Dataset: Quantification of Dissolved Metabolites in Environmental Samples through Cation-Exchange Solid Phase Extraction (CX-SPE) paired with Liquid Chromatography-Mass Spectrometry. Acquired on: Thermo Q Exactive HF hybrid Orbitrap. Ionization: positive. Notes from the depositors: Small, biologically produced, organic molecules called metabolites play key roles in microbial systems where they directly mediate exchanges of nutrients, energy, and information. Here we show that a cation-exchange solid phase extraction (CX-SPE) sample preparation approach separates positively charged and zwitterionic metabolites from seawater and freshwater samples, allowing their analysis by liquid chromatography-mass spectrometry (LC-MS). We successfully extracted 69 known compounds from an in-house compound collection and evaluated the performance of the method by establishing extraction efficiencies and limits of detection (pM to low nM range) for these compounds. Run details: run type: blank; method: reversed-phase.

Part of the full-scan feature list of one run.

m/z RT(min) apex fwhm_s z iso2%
752.790 0.67 9.8e5 1 - -
630.793 0.67 8.0e5 2 - -
820.777 0.67 7.6e5 1 - -
370.869 0.67 6.9e5 2 - -
564.802 0.67 6.8e5 2 - -
438.856 0.67 6.8e5 2 - -
886.768 0.67 6.1e5 2 - -
624.847 0.68 4.2e6 2 1 30
692.834 0.68 2.9e6 2 1 31
760.822 0.68 1.9e6 2 1 33
504.846 0.68 1.6e6 2 - -
133.983 0.68 1.3e6 4 - -
288.922 0.68 1.3e6 3 - -
828.809 0.68 1.3e6 2 - -
572.834 0.68 1.2e6 2 - -
269.957 0.68 9.9e5 2 - -
640.821 0.68 9.8e5 2 - -
220.934 0.68 9.3e5 3 - -
708.808 0.68 7.9e5 2 - -
356.909 0.68 5.7e5 2 - -
495.834 0.68 5.7e5 2 - -
226.951 0.68 8.6e7 2 1 1
158.964 0.68 2.0e7 3 1 1
362.926 0.68 1.9e7 2 1 2
430.914 0.68 1.7e7 2 1 2
90.977 0.68 1.5e7 3 1 -
294.939 0.68 1.1e7 2 1 2
505.863 0.68 2.5e6 2 - -
437.875 0.68 2.5e6 2 - -
573.850 0.68 2.2e6 2 1 24
369.888 0.68 2.1e6 2 - -
641.837 0.68 1.8e6 2 - -
709.825 0.68 1.8e6 2 - -
777.812 0.68 1.3e6 2 - -
301.900 0.68 1.2e6 2 - -
845.800 0.68 8.8e5 2 - -
439.872 0.68 8.2e5 2 - -
453.849 0.68 7.6e5 2 - -
657.811 0.68 7.1e5 2 - -
507.859 0.68 6.3e5 2 - -
371.885 0.68 6.2e5 2 - -
589.824 0.68 6.0e5 2 - -
242.925 0.69 1.4e7 2 1 8
498.901 0.69 1.1e7 2 1 4
566.889 0.69 7.7e6 2 1 3
634.876 0.69 4.9e6 2 1 -
378.900 0.69 4.3e6 2 - -
446.888 0.69 3.5e6 2 - -
702.863 0.69 3.1e6 2 1 -
310.913 0.69 3.0e6 2 - -
514.875 0.69 2.2e6 2 - -
770.851 0.69 1.9e6 2 1 -
582.862 0.69 1.7e6 2 - -
174.938 0.69 1.7e6 2 - -
650.850 0.69 1.3e6 2 - -
838.838 0.69 1.2e6 2 - -
106.951 0.69 1.1e6 2 - -
718.837 0.69 8.6e5 2 - -
521.837 0.69 6.5e5 2 - -
725.799 0.69 5.6e5 2 - -
786.825 0.69 5.4e5 2 - -
243.942 0.69 2.5e7 2 1 1
236.071 0.69 1.9e7 5 1 4
447.904 0.69 1.3e7 2 1 3
379.916 0.69 1.2e7 2 1 2
515.891 0.69 9.7e6 2 1 3
311.929 0.69 9.3e6 2 1 -
583.879 0.69 6.8e6 2 1 -
259.916 0.69 5.6e6 2 - -
651.866 0.69 5.1e6 2 1 5
719.854 0.69 4.2e6 2 1 -
463.878 0.69 3.7e6 2 - -
395.890 0.69 3.7e6 2 - -
600.869 0.69 3.7e6 2 - -
327.903 0.69 3.1e6 2 - -
787.841 0.69 2.9e6 2 1 -
531.865 0.69 2.9e6 2 - -
252.045 0.69 2.6e6 4 1 -
599.853 0.69 2.3e6 2 - -
736.844 0.69 2.1e6 2 1 -
804.831 0.69 2.1e6 1 - -
667.840 0.69 1.9e6 2 - -
855.829 0.69 1.9e6 2 - -
735.827 0.69 1.4e6 2 - -
872.819 0.69 1.3e6 1 - -
684.830 0.69 1.2e6 2 - -
752.818 0.69 1.1e6 2 - -
803.815 0.69 9.6e5 2 - -
258.899 0.69 9.0e5 2 - -
871.802 0.69 8.3e5 2 - -
820.805 0.69 8.1e5 1 - -
304.059 0.69 7.7e5 4 - -
393.119 0.69 7.6e5 3 - -
658.827 0.69 6.6e5 2 - -
794.802 0.69 6.6e5 2 - -
726.815 0.69 6.3e5 2 - -
122.925 0.69 5.7e5 2 - -
888.793 0.69 5.5e5 1 - -
464.894 0.70 5.2e6 2 1 3
396.907 0.70 4.8e6 2 - -
175.954 0.70 4.6e6 2 - -
532.882 0.70 4.2e6 2 1 -
668.856 0.70 2.9e6 2 - -
123.941 0.70 2.7e6 2 - -
480.868 0.70 1.9e6 2 - -
548.856 0.70 1.6e6 2 - -
412.880 0.70 1.6e6 2 - -
616.843 0.70 1.4e6 2 - -
617.859 0.70 1.4e6 2 - -
144.063 0.70 1.4e6 3 - -
685.846 0.70 1.2e6 1 - -
753.833 0.70 9.4e5 2 - -
191.928 0.70 9.0e5 2 - -
590.840 0.70 8.7e5 2 - -
821.821 0.70 8.2e5 2 - -
889.808 0.70 6.2e5 2 - -
633.833 0.70 5.7e5 2 - -
701.820 0.70 5.3e5 1 - -
328.919 0.70 4.1e6 2 - -
481.884 0.70 1.9e6 2 - -
549.872 0.70 1.7e6 2 - -
344.893 0.70 1.2e6 2 - -
172.094 0.70 1.1e6 1 - -
445.133 0.70 9.0e5 3 - -
454.865 0.70 8.7e5 2 - -
522.853 0.70 7.5e5 2 - -
497.858 0.70 7.1e5 2 - -
565.846 0.70 6.5e5 2 - -
107.967 0.71 1.6e7 3 - -
260.932 0.71 4.6e6 2 - -
345.909 0.71 3.1e6 2 - -
413.897 0.71 2.6e6 2 - -
318.890 0.71 1.2e6 2 - -
233.913 0.71 1.2e6 3 - -
386.878 0.71 9.8e5 2 - -
140.068 0.71 9.5e5 2 - -
276.906 0.71 9.1e5 2 - -
361.883 0.71 7.7e5 2 - -
429.871 0.71 7.4e5 2 - -
471.856 0.71 6.4e5 1 - -
539.843 0.71 5.4e5 1 - -
185.042 0.71 3.6e6 6 - -
430.887 0.71 1.3e6 2 - -
106.087 0.71 1.1e6 2 - -
403.868 0.71 9.0e5 2 - -
208.918 0.71 8.2e5 2 - -
377.146 0.72 7.4e6 4 - -
277.922 0.72 5.8e6 2 - -
192.944 0.72 4.6e6 2 - -
362.900 0.72 4.6e6 1 - -
335.881 0.72 2.5e6 2 - -
150.112 0.72 2.2e6 2 - -
250.903 0.72 2.1e6 2 - -
447.877 0.72 2.1e6 1 - -
462.123 0.72 1.8e6 2 - -
420.858 0.72 1.6e6 2 - -
293.896 0.72 1.4e6 2 - -
378.873 0.72 1.2e6 2 - -
505.836 0.72 1.1e6 2 - -
532.855 0.72 1.1e6 1 - -
122.081 0.72 1.1e6 2 - -
376.142 0.72 9.6e5 4 - -
157.047 0.72 9.5e5 8 - -
165.925 0.72 8.4e5 2 - -
590.814 0.72 8.2e5 1 - -
463.851 0.72 8.0e5 1 - -
547.101 0.72 7.6e5 2 - -
337.878 0.72 7.2e5 1 - -
308.862 0.72 6.1e5 2 - -
252.900 0.72 6.0e5 2 - -
276.975 0.72 6.0e5 2 - -
393.839 0.72 5.9e5 2 - -
436.832 0.72 5.7e5 1 - -
351.855 0.72 5.5e5 2 - -
104.071 0.72 5.5e5 2 - -
422.855 0.72 5.4e5 1 - -
93.022 0.72 1.1e6 6 - -
164.921 0.72 7.1e5 4 - -
275.991 0.72 6.6e5 3 - -
148.097 0.72 6.5e5 2 - -
116.071 0.73 1.0e6 3 1 -
144.982 0.73 6.8e5 7 - -
99.056 0.73 6.0e5 2 - -
353.055 0.73 5.7e5 2 - -
274.122 0.73 8.9e5 2 1 -
118.086 0.74 3.5e6 3 1 -
184.003 0.74 1.6e6 5 1 -
115.087 0.74 1.3e6 2 - -
372.190 0.74 1.1e6 3 - -
160.987 0.74 7.0e5 5 - -
158.027 0.74 6.2e6 157 1 4
102.092 0.74 2.3e6 11 - -
136.022 0.74 5.5e5 8 - -
114.092 0.75 8.1e5 3 - -
215.090 0.75 6.7e5 42 - -
259.147 0.75 6.6e5 3 - -
142.976 0.75 5.5e5 4 - -
214.090 0.75 1.1e8 174 1 5
183.016 0.75 7.9e5 5 - -
141.001 0.76 3.5e6 169 1 -
